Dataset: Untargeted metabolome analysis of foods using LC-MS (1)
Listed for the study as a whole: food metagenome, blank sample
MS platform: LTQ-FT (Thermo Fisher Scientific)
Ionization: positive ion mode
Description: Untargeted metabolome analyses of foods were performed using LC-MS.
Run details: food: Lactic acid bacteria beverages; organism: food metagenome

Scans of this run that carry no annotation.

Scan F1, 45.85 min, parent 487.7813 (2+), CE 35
|M/Z|I|
|---:|---:|
|197.0345|4|
|328.2338|55|
|329.2486|4|
|408.2886|5|
|422.1920|11|
|457.2019|10|
|470.4151|3|
|478.9632|9|
|518.2482|11|
|647.3486|100|
|648.3987|21|
|843.4144|84|
|844.5037|28|

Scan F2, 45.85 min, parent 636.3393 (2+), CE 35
|M/Z|I|
|---:|---:|
|491.2708|53|
|539.2824|7|
|540.2875|4|
|618.6031|4|
|619.5022|9|
|653.4055|12|
|731.3517|8|
|732.3761|6|
|781.4811|100|
|991.4614|8|
|992.4771|10|
|1106.6331|5|

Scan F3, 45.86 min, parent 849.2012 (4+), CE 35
|M/Z|I|
|---:|---:|
|1018.7656|11|
|1823.7052|11|
|1926.7628|19|
|1931.5497|35|
|1939.8470|20|
|1956.4319|37|
|1968.9703|29|
|1974.9846|100|
|1977.7867|21|
|1978.4973|23|
|1979.6425|20|
|1983.0663|45|
|1988.0627|21|
|1989.1545|14|

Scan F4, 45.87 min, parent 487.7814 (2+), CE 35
|M/Z|I|
|---:|---:|
|196.9879|3|
|328.2213|45|
|408.2552|7|
|422.1883|7|
|457.3366|12|
|478.8088|4|
|518.2769|13|
|647.3318|100|
|826.4442|6|
|843.4073|99|

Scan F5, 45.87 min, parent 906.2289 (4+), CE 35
|M/Z|I|
|---:|---:|
|341.2574|5|
|870.6539|3|
|1045.8125|10|
|1094.8878|100|
|1952.0325|4|

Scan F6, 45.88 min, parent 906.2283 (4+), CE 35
|M/Z|I|
|---:|---:|
|1045.7059|8|
|1094.7871|100|
|1829.7693|6|
|1884.8596|8|
|1908.8910|9|
|1921.0631|8|
|1934.4724|16|
|1970.2006|9|
|1971.4529|7|
|1982.5048|10|
|1984.1882|7|
|1990.9408|21|
|1994.3287|10|
|1997.8502|13|

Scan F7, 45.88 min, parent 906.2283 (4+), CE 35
|M/Z|I|
|---:|---:|
|341.3040|4|
|1045.9658|8|
|1094.9312|100|
|1127.1868|4|
|1955.3304|4|

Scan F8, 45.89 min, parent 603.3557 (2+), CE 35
|M/Z|I|
|---:|---:|
|441.3722|6|
|488.4550|25|
|530.8701|10|
|531.4913|4|
|544.9841|100|
|594.5880|6|
|765.5378|13|
|975.5767|26|
|976.6880|7|

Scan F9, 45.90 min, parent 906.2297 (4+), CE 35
|M/Z|I|
|---:|---:|
|341.2691|4|
|870.6809|3|
|1045.5149|4|
|1046.1562|6|
|1094.8564|100|
|1127.2118|4|

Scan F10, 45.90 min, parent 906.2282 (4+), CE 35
|M/Z|I|
|---:|---:|
|1094.8302|73|
|1953.8636|19|
|1954.7312|9|
|1965.9471|11|
|1973.0946|9|
|1975.1301|15|
|1979.4999|22|
|1986.1329|10|
|1988.9274|45|
|1989.6125|12|
|1992.7528|50|
|1995.2469|63|
|1997.0526|100|
|1997.9669|20|

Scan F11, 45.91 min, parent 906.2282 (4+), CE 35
|M/Z|I|
|---:|---:|
|341.2394|4|
|1045.9271|8|
|1094.8947|100|
|1127.2241|4|
|1984.2523|6|
|1996.9003|5|

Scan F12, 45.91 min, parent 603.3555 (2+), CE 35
|M/Z|I|
|---:|---:|
|431.9048|3|
|441.3888|4|
|474.3452|4|
|488.3690|22|
|530.8482|13|
|544.9697|100|
|594.4096|4|
|765.4557|11|
|975.6148|26|
|976.7701|8|

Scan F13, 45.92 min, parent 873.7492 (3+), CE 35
|M/Z|I|
|---:|---:|
|1873.3231|39|
|1918.7496|44|
|1924.1459|28|
|1952.7301|67|
|1961.6863|15|
|1963.6925|100|
|1971.6843|23|
|1973.3781|31|
|1979.4403|37|
|1985.9797|25|
|1989.8679|15|
|1992.2053|39|
|1998.0668|21|
|1999.8446|20|

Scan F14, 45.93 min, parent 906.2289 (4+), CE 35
|M/Z|I|
|---:|---:|
|341.2982|4|
|1045.6986|9|
|1094.7213|100|
|1963.7986|3|

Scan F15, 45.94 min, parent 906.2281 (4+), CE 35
|M/Z|I|
|---:|---:|
|341.3167|4|
|1045.8679|8|
|1094.8771|100|
|1127.1824|4|
|1992.1566|4|

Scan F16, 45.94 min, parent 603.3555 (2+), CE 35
|M/Z|I|
|---:|---:|
|231.1429|3|
|441.3391|5|
|474.6177|4|
|488.4240|27|
|530.8373|9|
|531.4742|3|
|537.8752|4|
|544.9698|100|
|594.4799|4|
|765.5098|13|
|975.5753|27|
|976.5388|6|

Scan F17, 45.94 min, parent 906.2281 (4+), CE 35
|M/Z|I|
|---:|---:|
|341.2170|4|
|1045.9347|7|
|1094.3657|3|
|1094.9663|100|
|1127.3104|4|

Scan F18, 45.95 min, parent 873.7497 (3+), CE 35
|M/Z|I|
|---:|---:|
|1103.2258|29|
|1849.0964|6|
|1908.5574|12|
|1930.4275|8|
|1956.7825|16|
|1966.3812|5|
|1967.5135|11|
|1970.4050|8|
|1971.9413|100|
|1987.8033|44|
|1990.6976|4|
|1992.7770|4|
|1993.5773|6|
|1994.3339|7|

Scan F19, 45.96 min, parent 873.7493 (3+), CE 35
|M/Z|I|
|---:|---:|
|842.0205|13|
|1103.0739|100|
|1853.0292|16|
|1867.2177|20|
|1890.9196|28|
|1914.2081|20|
|1929.1708|65|
|1935.7809|17|
|1962.4603|12|
|1965.3591|15|
|1974.9105|18|
|1979.7328|22|
|1983.3312|14|
|1990.7737|61|

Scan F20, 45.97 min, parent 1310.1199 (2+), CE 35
|M/Z|I|
|---:|---:|
|1092.5078|40|
|1103.0862|18|
|1139.5044|19|
|1207.5378|32|
|1208.3987|42|
|1292.3711|17|
|1412.5941|17|
|1480.5980|30|
|1527.6237|35|
|1690.7445|36|
|1901.8575|100|
|1902.8938|30|
|1949.2677|42|
|1995.3854|62|

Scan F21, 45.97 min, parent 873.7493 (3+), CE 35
|M/Z|I|
|---:|---:|
|415.2961|10|
|1103.3356|100|
|1208.2582|9|
|1904.9460|7|
|1915.5476|8|
|1918.3367|15|
|1927.1112|6|
|1937.0533|7|
|1951.7942|24|
|1959.7284|9|
|1975.8502|6|
|1976.9088|11|
|1979.0575|26|
|1983.0828|8|

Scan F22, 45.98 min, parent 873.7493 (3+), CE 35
|M/Z|I|
|---:|---:|
|1870.2233|22|
|1917.3751|64|
|1925.4431|100|
|1940.8210|32|
|1951.1019|22|
|1954.9181|12|
|1964.6610|20|
|1965.7313|45|
|1973.7615|9|
|1980.8851|20|
|1992.1642|38|
|1996.1654|34|
|1997.8104|40|
|1998.6715|55|

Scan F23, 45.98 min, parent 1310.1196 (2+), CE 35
|M/Z|I|
|---:|---:|
|718.3221|30|
|1092.5856|36|
|1139.5383|23|
|1207.4729|32|
|1208.4607|53|
|1412.5795|23|
|1480.7216|28|
|1481.6973|26|
|1527.6805|44|
|1528.6469|27|
|1690.8402|42|
|1691.8724|28|
|1901.8895|97|
|1902.9148|100|

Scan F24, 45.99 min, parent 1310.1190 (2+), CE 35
|M/Z|I|
|---:|---:|
|718.4141|31|
|929.1730|20|
|1092.5410|43|
|1093.8110|20|
|1139.4672|26|
|1199.3386|26|
|1207.7990|60|
|1480.7589|39|
|1527.6124|49|
|1690.8450|45|
|1901.9041|100|
|1902.8619|46|
|1990.4725|84|
|1992.1544|27|

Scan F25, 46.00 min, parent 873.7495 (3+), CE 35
|M/Z|I|
|---:|---:|
|415.3049|9|
|951.5925|3|
|1037.6001|4|
|1094.0864|8|
|1103.2196|100|
|1208.0330|6|
|1208.6587|5|
|1971.4293|6|
|1982.0692|4|

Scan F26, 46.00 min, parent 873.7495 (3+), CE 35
|M/Z|I|
|---:|---:|
|1874.8676|26|
|1923.7620|33|
|1928.5330|44|
|1955.6624|49|
|1962.7135|35|
|1966.1549|32|
|1972.1653|100|
|1974.7908|83|
|1982.6945|58|
|1990.7830|44|
|1993.0129|27|
|1995.9260|53|
|1996.7981|50|
|1998.2327|78|

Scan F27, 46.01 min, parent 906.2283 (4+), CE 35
|M/Z|I|
|---:|---:|
|341.2202|4|
|1045.8459|6|
|1095.0767|100|
|1987.1042|5|

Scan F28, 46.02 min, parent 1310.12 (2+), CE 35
|M/Z|I|
|---:|---:|
|718.4166|23|
|1092.5554|26|
|1094.4142|27|
|1103.3890|25|
|1199.5054|27|
|1207.6919|40|
|1208.6866|43|
|1480.5995|35|
|1481.7394|31|
|1527.6243|25|
|1528.6749|27|
|1901.8933|99|
|1902.9752|100|
|1977.2828|43|

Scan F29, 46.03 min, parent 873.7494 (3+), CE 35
|M/Z|I|
|---:|---:|
|859.6160|15|
|1094.5090|16|
|1103.4559|100|
|1199.3937|11|
|1781.5627|20|
|1883.6327|36|
|1924.3820|13|
|1937.6869|41|
|1955.7858|16|
|1958.8108|15|
|1960.4999|17|
|1972.3035|56|
|1980.9353|14|
|1995.4794|19|

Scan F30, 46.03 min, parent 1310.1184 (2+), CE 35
|M/Z|I|
|---:|---:|
|718.2456|23|
|1092.5953|35|
|1093.8889|22|
|1139.6415|24|
|1207.7651|49|
|1208.6143|22|
|1412.6897|20|
|1480.7030|39|
|1527.7323|32|
|1690.8198|24|
|1901.9215|100|
|1902.9806|33|
|1979.9022|18|
|1991.0461|19|

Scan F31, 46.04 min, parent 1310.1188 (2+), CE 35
|M/Z|I|
|---:|---:|
|1092.5203|42|
|1093.6761|24|
|1208.5020|61|
|1480.8582|31|
|1527.7664|36|
|1528.7754|26|
|1691.7694|35|
|1901.9900|59|
|1902.9095|98|
|1978.4108|100|
|1989.7136|49|
|1995.0621|28|
|1997.3582|44|
|1998.4064|87|

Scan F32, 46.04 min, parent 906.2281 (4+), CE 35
|M/Z|I|
|---:|---:|
|1857.1300|17|
|1928.7499|19|
|1934.1041|42|
|1942.1614|21|
|1944.0295|27|
|1944.8290|14|
|1953.5721|27|
|1969.4149|19|
|1979.7703|100|
|1983.5616|34|
|1989.2462|15|
|1994.0677|16|
|1996.6979|77|
|1998.4508|23|

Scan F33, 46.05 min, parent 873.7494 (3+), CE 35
|M/Z|I|
|---:|---:|
|1814.5963|20|
|1885.4592|54|
|1890.5875|22|
|1933.8943|18|
|1965.9869|90|
|1969.4866|86|
|1974.1204|9|
|1977.7985|19|
|1983.8058|14|
|1985.4910|32|
|1990.7877|100|
|1995.0848|9|
|1996.8617|32|
|1998.3826|16|

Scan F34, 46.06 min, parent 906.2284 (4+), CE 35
|M/Z|I|
|---:|---:|
|1046.0349|9|
|1095.0349|100|

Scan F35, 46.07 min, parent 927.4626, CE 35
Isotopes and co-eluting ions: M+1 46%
|M/Z|I|
|---:|---:|
|279.1797|18|
|389.2607|12|
|469.2103|7|
|536.2789|3|
|539.2656|100|
|604.1109|15|
|621.5236|4|
|631.6649|14|
|632.3026|25|
|649.3372|56|
|652.3867|16|
|746.4855|4|
|909.5036|81|

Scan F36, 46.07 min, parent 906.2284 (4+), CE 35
|M/Z|I|
|---:|---:|
|985.2523|11|
|1045.7600|14|
|1195.5947|10|
|1866.1876|100|
|1901.1097|9|
|1927.7411|10|
|1941.3854|10|
|1957.0461|12|
|1958.7321|55|
|1968.6781|20|
|1970.4952|36|
|1976.8499|14|
|1981.7802|24|
|1991.5753|20|

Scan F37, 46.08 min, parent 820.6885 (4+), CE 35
|M/Z|I|
|---:|---:|
|980.6228|22|
|1887.9924|14|
|1889.4779|17|
|1921.8738|11|
|1923.7040|21|
|1949.3992|9|
|1951.8319|29|
|1956.4039|12|
|1957.0184|54|
|1960.2263|30|
|1978.6725|11|
|1984.6771|100|
|1997.0714|13|
|1998.8751|22|

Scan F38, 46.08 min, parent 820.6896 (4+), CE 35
|M/Z|I|
|---:|---:|
|341.2527|7|
|756.7562|3|
|931.7955|14|
|980.8094|100|
|1013.3322|5|
|1935.8600|27|
|1949.3610|4|
|1977.8601|8|

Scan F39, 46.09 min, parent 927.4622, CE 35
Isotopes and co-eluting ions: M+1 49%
|M/Z|I|
|---:|---:|
|279.1018|20|
|389.2263|8|
|469.1045|6|
|536.4369|4|
|539.2106|100|
|604.0355|12|
|621.4113|6|
|631.4927|8|
|632.1905|29|
|649.3260|53|
|652.4006|13|
|746.5023|3|
|909.5236|79|
|910.3084|9|

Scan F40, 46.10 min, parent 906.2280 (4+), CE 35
|M/Z|I|
|---:|---:|
|341.2357|4|
|1045.9890|8|
|1095.0767|100|
|1127.2766|3|

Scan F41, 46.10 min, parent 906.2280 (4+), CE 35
|M/Z|I|
|---:|---:|
|1894.4036|37|
|1946.6686|100|
|1950.1573|8|
|1959.9647|32|
|1967.5826|21|
|1969.3279|10|
|1975.2799|10|
|1980.3204|27|
|1982.6317|12|
|1985.6698|25|
|1986.8573|69|
|1995.2776|34|
|1996.0463|31|
|1998.6908|48|

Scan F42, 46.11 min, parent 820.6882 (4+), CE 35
|M/Z|I|
|---:|---:|
|931.6006|16|
|980.6413|100|
|1835.8409|7|
|1866.0042|17|
|1880.2039|11|
|1931.4196|10|
|1943.3546|9|
|1954.9845|24|
|1957.4841|16|
|1972.6549|18|
|1977.5208|15|
|1983.0287|38|
|1989.6764|17|
|1996.8621|15|

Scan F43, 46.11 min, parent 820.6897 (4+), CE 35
|M/Z|I|
|---:|---:|
|341.2646|6|
|931.8547|12|
|980.8228|100|
|1013.1356|3|
|1980.4226|3|
|1999.3158|6|

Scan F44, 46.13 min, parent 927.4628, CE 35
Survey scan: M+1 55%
|M/Z|I|
|---:|---:|
|279.2100|16|
|389.3037|8|
|469.2221|4|
|536.1912|4|
|539.3535|100|
|604.0931|10|
|621.4250|4|
|631.5083|8|
|632.2614|28|
|649.3765|44|
|652.4670|13|
|746.4691|4|
|909.5039|67|
|910.4050|5|

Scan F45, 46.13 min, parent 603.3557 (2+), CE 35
|M/Z|I|
|---:|---:|
|441.2899|5|
|488.4769|14|
|531.1174|13|
|545.0382|100|
|594.4134|5|
|765.5409|14|
|766.5586|4|
|975.6103|19|
|976.6213|8|

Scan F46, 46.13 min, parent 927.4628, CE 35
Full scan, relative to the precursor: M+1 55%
|M/Z|I|
|---:|---:|
|279.1189|15|
|280.2226|8|
|389.3857|9|
|390.2513|9|
|539.3573|81|
|540.3932|63|
|632.2890|15|
|633.2459|18|
|649.3068|40|
|650.4159|33|
|652.3929|14|
|653.3294|10|
|909.3738|30|
|910.5325|100|

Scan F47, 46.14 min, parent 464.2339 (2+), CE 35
|M/Z|I|
|---:|---:|
|279.1308|54|
|373.7736|10|
|389.3180|7|
|455.3246|30|
|539.3267|15|
|631.4312|15|
|632.1979|3|
|649.3338|100|

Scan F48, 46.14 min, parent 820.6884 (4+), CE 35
|M/Z|I|
|---:|---:|
|341.2768|7|
|888.1762|4|
|931.8035|10|
|980.8922|100|
|1013.3259|5|
|1953.3005|7|
|1956.6677|3|
|1967.5090|4|
|1981.7386|4|
|1982.8558|10|
|1990.0900|17|
|1990.9114|10|
|1995.1648|5|
|1998.2975|75|

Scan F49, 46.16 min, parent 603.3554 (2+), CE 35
|M/Z|I|
|---:|---:|
|441.3409|5|
|488.5588|15|
|531.0806|14|
|545.0810|100|
|594.5678|7|
|765.4727|12|
|766.5640|5|
|975.6006|22|
|976.6616|10|

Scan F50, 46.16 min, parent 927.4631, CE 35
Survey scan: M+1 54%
|M/Z|I|
|---:|---:|
|279.1512|16|
|389.3516|12|
|539.2679|66|
|540.3209|64|
|604.4396|9|
|632.2662|27|
|633.2396|24|
|649.3047|32|
|650.4241|49|
|652.5695|7|
|653.5032|11|
|747.4411|8|
|909.6512|16|
|910.5099|100|

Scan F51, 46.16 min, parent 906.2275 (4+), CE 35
|M/Z|I|
|---:|---:|
|341.2180|3|
|1046.1746|7|
|1095.2617|100|
|1945.9750|5|
|1979.7274|6|

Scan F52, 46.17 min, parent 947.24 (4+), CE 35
|M/Z|I|
|---:|---:|
|341.3073|12|
|1099.8857|9|
|1130.8391|22|
|1137.0186|17|
|1142.7917|84|
|1148.7949|100|
|1905.0717|6|
|1962.3287|7|
|1973.7758|22|
|1981.1350|10|
|1984.2987|21|
|1985.2040|18|
|1988.8561|53|
|1996.3866|21|

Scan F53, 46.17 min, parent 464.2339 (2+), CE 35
|M/Z|I|
|---:|---:|
|279.1643|51|
|364.7315|5|
|372.0428|7|
|373.6371|18|
|389.2476|6|
|442.1974|4|
|455.3189|26|
|539.3276|12|
|631.3964|22|
|648.7006|4|
|649.3122|100|
|652.3099|4|
|746.3942|3|

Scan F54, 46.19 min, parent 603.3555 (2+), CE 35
|M/Z|I|
|---:|---:|
|441.3163|6|
|488.5736|10|
|531.2105|14|
|545.0402|100|
|594.5539|7|
|765.4624|11|
|766.4803|6|
|975.6172|19|
|976.7001|9|

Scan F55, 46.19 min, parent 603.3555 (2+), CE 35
|M/Z|I|
|---:|---:|
|441.3589|6|
|488.5152|11|
|530.9111|8|
|531.5335|7|
|545.0668|100|
|545.8920|12|
|594.6266|8|
|765.4775|12|
|766.5258|5|
|975.6452|17|
|976.6965|9|

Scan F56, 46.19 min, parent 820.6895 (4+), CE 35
|M/Z|I|
|---:|---:|
|341.1604|7|
|931.7600|13|
|980.6921|100|
|1915.2454|31|
|1920.8417|8|
|1925.6688|9|
|1937.4672|31|
|1946.3273|9|
|1968.4318|7|
|1973.2745|8|
|1978.6288|9|
|1981.9094|24|
|1986.1615|22|
|1991.2814|11|

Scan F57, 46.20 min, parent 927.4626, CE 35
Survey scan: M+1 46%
|M/Z|I|
|---:|---:|
|279.1650|11|
|389.2620|7|
|469.2866|8|
|539.2685|68|
|540.3186|67|
|604.3011|8|
|632.1917|18|
|633.1595|34|
|649.2624|27|
|650.4263|45|
|652.3894|13|
|653.3998|13|
|747.4769|7|
|910.3670|100|

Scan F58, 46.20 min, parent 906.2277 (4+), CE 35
|M/Z|I|
|---:|---:|
|341.1744|4|
|870.9291|3|
|1045.8754|3|
|1046.4884|5|
|1095.2571|100|
|1127.5875|4|
|1934.4231|3|
|1946.8440|3|

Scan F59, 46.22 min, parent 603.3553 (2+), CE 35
|M/Z|I|
|---:|---:|
|441.3597|6|
|488.5942|12|
|531.1385|13|
|545.0605|100|
|546.0023|10|
|594.4576|6|
|765.4836|11|
|766.5668|5|
|975.6599|16|
|976.6418|10|

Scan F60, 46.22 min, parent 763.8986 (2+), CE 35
|M/Z|I|
|---:|---:|
|320.6682|16|
|535.0349|19|
|537.5058|17|
|581.5460|79|
|647.4657|19|
|656.5347|100|
|698.3387|23|
|719.2560|65|
|733.2004|54|
|745.1182|41|
|746.1807|93|
|803.3151|52|
|1020.3378|81|
|1192.0029|23|

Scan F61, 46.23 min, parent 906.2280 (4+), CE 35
|M/Z|I|
|---:|---:|
|341.1959|3|
|1046.3116|9|
|1094.5938|4|
|1095.2622|100|

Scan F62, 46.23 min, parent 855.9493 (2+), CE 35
|M/Z|I|
|---:|---:|
|572.5748|3|
|582.2591|4|
|710.5627|20|
|711.3730|11|
|728.4320|73|
|748.1115|5|
|820.4835|26|
|891.3845|19|
|983.6189|100|
|984.6700|7|
|1077.9840|10|
|1082.5659|6|
|1124.7594|3|
|1499.5431|3|

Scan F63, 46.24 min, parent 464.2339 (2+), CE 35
|M/Z|I|
|---:|---:|
|279.1686|42|
|372.1166|4|
|373.6988|14|
|389.2316|4|
|455.2339|25|
|539.3120|9|
|631.3155|11|
|632.2886|4|
|649.3077|100|

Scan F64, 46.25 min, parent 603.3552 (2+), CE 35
|M/Z|I|
|---:|---:|
|441.3572|5|
|488.5692|9|
|531.0662|14|
|545.0853|100|
|546.0267|11|
|594.4332|5|
|595.0812|4|
|765.4670|12|
|766.5199|6|
|975.6429|19|
|976.6271|10|

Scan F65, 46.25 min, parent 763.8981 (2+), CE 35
|M/Z|I|
|---:|---:|
|503.4430|19|
|534.4194|22|
|638.2549|42|
|644.6854|21|
|655.9142|67|
|656.6965|22|
|693.0367|20|
|713.6348|26|
|733.9632|54|
|741.6832|24|
|746.2081|100|
|754.4254|54|
|921.1574|20|
|1020.4604|29|

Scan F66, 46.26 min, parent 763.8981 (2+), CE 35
|M/Z|I|
|---:|---:|
|389.3021|54|
|562.9538|39|
|619.2791|57|
|656.5150|38|
|713.1994|29|
|721.6069|35|
|734.9977|49|
|742.0556|65|
|746.4124|24|
|856.2679|27|
|871.7680|35|
|1020.4111|48|
|1283.7828|100|
|1441.1261|24|

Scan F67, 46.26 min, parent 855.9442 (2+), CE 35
|M/Z|I|
|---:|---:|
|643.5576|14|
|698.1119|13|
|710.4247|21|
|728.4839|62|
|770.0303|10|
|823.4691|17|
|836.5248|11|
|967.9744|36|
|983.5598|100|
|999.7900|12|
|1005.0869|9|
|1048.1647|18|
|1083.2389|14|
|1188.3069|9|

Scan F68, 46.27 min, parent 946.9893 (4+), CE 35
|M/Z|I|
|---:|---:|
|1130.7737|27|
|1136.8401|22|
|1142.9270|19|
|1148.8978|100|
|1873.6337|83|
|1930.8453|12|
|1944.7660|18|
|1948.1604|27|
|1952.0209|59|
|1976.4061|32|
|1983.1879|14|
|1991.3253|29|
|1997.9618|28|
|1998.9030|29|

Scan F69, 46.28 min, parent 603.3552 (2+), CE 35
|M/Z|I|
|---:|---:|
|441.2941|5|
|488.5055|12|
|530.9818|15|
|544.9778|100|
|594.3847|6|
|765.4532|15|
|975.5728|20|
|976.6548|6|

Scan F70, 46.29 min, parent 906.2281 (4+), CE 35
|M/Z|I|
|---:|---:|
|341.1933|4|
|1045.8215|9|
|1094.8456|100|
|1127.2107|6|
|1878.1864|5|
|1882.8342|7|
|1964.6296|4|
|1979.2888|4|

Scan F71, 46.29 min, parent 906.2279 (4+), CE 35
|M/Z|I|
|---:|---:|
|1094.7417|100|
|1888.3358|29|
|1911.7115|24|
|1913.9061|57|
|1925.2504|15|
|1939.9940|81|
|1958.9152|9|
|1961.0819|28|
|1964.1765|15|
|1977.1844|79|
|1980.3334|36|
|1982.5126|18|
|1988.0886|16|
|1994.4636|14|

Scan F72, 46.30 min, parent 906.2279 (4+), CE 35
|M/Z|I|
|---:|---:|
|341.2008|4|
|1045.9229|7|
|1095.0448|100|
|1127.3823|3|
|1930.4382|4|
|1941.8004|3|
|1972.9885|4|
|1980.2247|3|
|1985.7091|4|
|1993.6100|4|

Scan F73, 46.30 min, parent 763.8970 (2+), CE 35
|M/Z|I|
|---:|---:|
|316.9509|34|
|656.3782|100|
|657.6057|34|
|665.5565|21|
|681.5416|21|
|692.4728|50|
|745.7617|27|
|746.5562|32|
|748.1132|34|
|754.9689|39|
|871.7335|20|
|967.8132|20|
|1020.6487|44|
|1283.6300|30|

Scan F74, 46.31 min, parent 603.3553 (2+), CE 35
|M/Z|I|
|---:|---:|
|441.2832|7|
|488.4216|14|
|530.9456|14|
|545.0280|100|
|594.5106|5|
|765.4997|16|
|766.4108|4|
|975.6068|27|
|976.6823|8|

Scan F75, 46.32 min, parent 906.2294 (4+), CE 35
|M/Z|I|
|---:|---:|
|341.2257|4|
|1045.7599|6|
|1094.8154|100|
|1095.6089|3|
|1127.0505|5|
|1935.9485|7|
|1962.6202|12|

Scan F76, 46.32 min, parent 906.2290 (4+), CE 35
|M/Z|I|
|---:|---:|
|341.3180|4|
|1045.8765|11|
|1094.9429|100|
|1095.9381|3|
|1127.3442|4|
|1924.0100|3|
|1957.4147|12|
|1990.0138|14|

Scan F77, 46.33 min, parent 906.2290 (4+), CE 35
|M/Z|I|
|---:|---:|
|341.2274|4|
|1045.7815|11|
|1094.8265|100|
|1127.1096|4|
|1913.2141|6|
|1944.6516|31|
|1957.1036|3|
|1982.2214|6|
|1986.8064|18|
|1992.9348|18|
|1996.0858|7|

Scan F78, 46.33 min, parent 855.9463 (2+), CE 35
|M/Z|I|
|---:|---:|
|395.1980|39|
|583.6713|31|
|607.3383|100|
|628.5213|91|
|690.2061|50|
|766.2571|40|
|789.9717|41|
|805.2159|48|
|812.9755|33|
|826.4839|54|
|827.6343|57|
|828.9383|39|
|983.5728|24|
|1161.6682|47|

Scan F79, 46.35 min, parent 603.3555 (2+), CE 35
|M/Z|I|
|---:|---:|
|441.4070|5|
|488.4424|13|
|530.8848|12|
|531.5259|4|
|544.9969|100|
|580.7278|3|
|594.4096|5|
|765.4996|17|
|766.5922|3|
|975.5789|19|
|976.5939|7|

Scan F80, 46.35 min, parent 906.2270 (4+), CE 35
|M/Z|I|
|---:|---:|
|870.8678|10|
|1094.9648|100|
|1893.4447|58|
|1897.4139|9|
|1917.4348|33|
|1938.1207|25|
|1943.3380|13|
|1952.3528|53|
|1963.1471|11|
|1989.6459|44|
|1991.2477|10|
|1992.1981|47|
|1993.6931|10|
|1997.8782|15|

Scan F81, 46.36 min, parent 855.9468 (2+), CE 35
|M/Z|I|
|---:|---:|
|732.4722|40|
|747.6949|45|
|750.8832|39|
|765.3413|61|
|789.5344|73|
|792.1897|84|
|793.4566|37|
|830.4072|56|
|837.9012|100|
|869.1083|86|
|908.9842|50|
|983.7971|47|
|1007.8743|43|
|1079.7958|45|

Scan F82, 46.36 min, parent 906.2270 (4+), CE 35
|M/Z|I|
|---:|---:|
|341.2853|4|
|1046.0059|9|
|1095.0420|100|
|1950.8588|4|
|1972.4882|10|
|1989.2054|4|
|1993.0304|3|
|1999.7477|4|

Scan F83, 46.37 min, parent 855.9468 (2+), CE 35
|M/Z|I|
|---:|---:|
|313.0783|27|
|345.6167|31|
|384.0781|36|
|597.6165|36|
|639.3913|36|
|643.8761|16|
|710.2689|22|
|728.3572|34|
|748.6598|41|
|786.9109|61|
|838.6769|71|
|891.6880|35|
|983.5471|100|
|1500.1200|22|

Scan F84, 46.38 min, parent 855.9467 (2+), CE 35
|M/Z|I|
|---:|---:|
|576.1496|17|
|606.4150|15|
|613.9766|11|
|710.3462|17|
|728.4845|36|
|748.0739|43|
|820.4719|16|
|838.8018|21|
|844.8957|18|
|891.5565|44|
|983.5228|100|
|1097.0792|13|
|1248.0620|15|
|1582.2095|14|

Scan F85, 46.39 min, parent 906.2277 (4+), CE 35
|M/Z|I|
|---:|---:|
|1837.0092|16|
|1916.7804|29|
|1919.5686|19|
|1927.9779|51|
|1933.5315|100|
|1941.6379|19|
|1956.3302|15|
|1962.9915|17|
|1975.4742|27|
|1981.6102|81|
|1988.7390|43|
|1996.4509|38|
|1997.4681|13|
|1999.6985|93|

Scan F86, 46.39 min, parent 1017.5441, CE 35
|M/Z|I|
|---:|---:|
|640.5261|100|
|656.4637|6|
|700.2051|10|
|787.5482|61|
|868.4857|10|
|869.5378|3|
|886.4987|64|
|999.7325|6|
|1003.9849|6|

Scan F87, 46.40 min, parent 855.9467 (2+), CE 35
|M/Z|I|
|---:|---:|
|710.3821|21|
|711.4172|7|
|728.4735|66|
|729.3990|35|
|800.2709|9|
|820.5837|13|
|821.5535|9|
|885.4415|12|
|891.2722|9|
|892.4067|17|
|899.2517|9|
|983.4724|55|
|984.5185|100|
|1500.7355|10|

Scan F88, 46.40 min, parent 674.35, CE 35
|M/Z|I|
|---:|---:|
|543.5228|6|
|547.3776|4|
|552.3926|18|
|570.9843|4|
|591.1851|4|
|594.9857|5|
|600.0095|8|
|608.8911|100|
|656.3973|3|
|665.3735|4|

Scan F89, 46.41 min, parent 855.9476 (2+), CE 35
|M/Z|I|
|---:|---:|
|668.1126|9|
|693.5734|10|
|710.3272|22|
|711.4731|17|
|728.5111|63|
|729.5709|35|
|748.4880|14|
|759.4294|14|
|820.3735|30|
|891.4597|17|
|892.7202|15|
|983.5820|78|
|984.5657|100|
|1500.5500|10|

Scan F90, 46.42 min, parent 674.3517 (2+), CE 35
|M/Z|I|
|---:|---:|
|543.4335|7|
|552.3980|19|
|591.1781|5|
|594.8690|12|
|599.9404|9|
|608.8840|100|
|656.5999|5|
|885.5022|5|
|956.5644|8|
|1103.6038|19|

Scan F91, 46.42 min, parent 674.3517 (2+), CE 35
|M/Z|I|
|---:|---:|
|552.3129|14|
|553.0068|7|
|591.3657|3|
|600.1796|7|
|609.0605|100|
|665.5699|5|
|757.3510|5|
|885.4783|7|
|956.5367|7|
|957.5737|3|
|1103.6412|14|
|1104.5972|8|
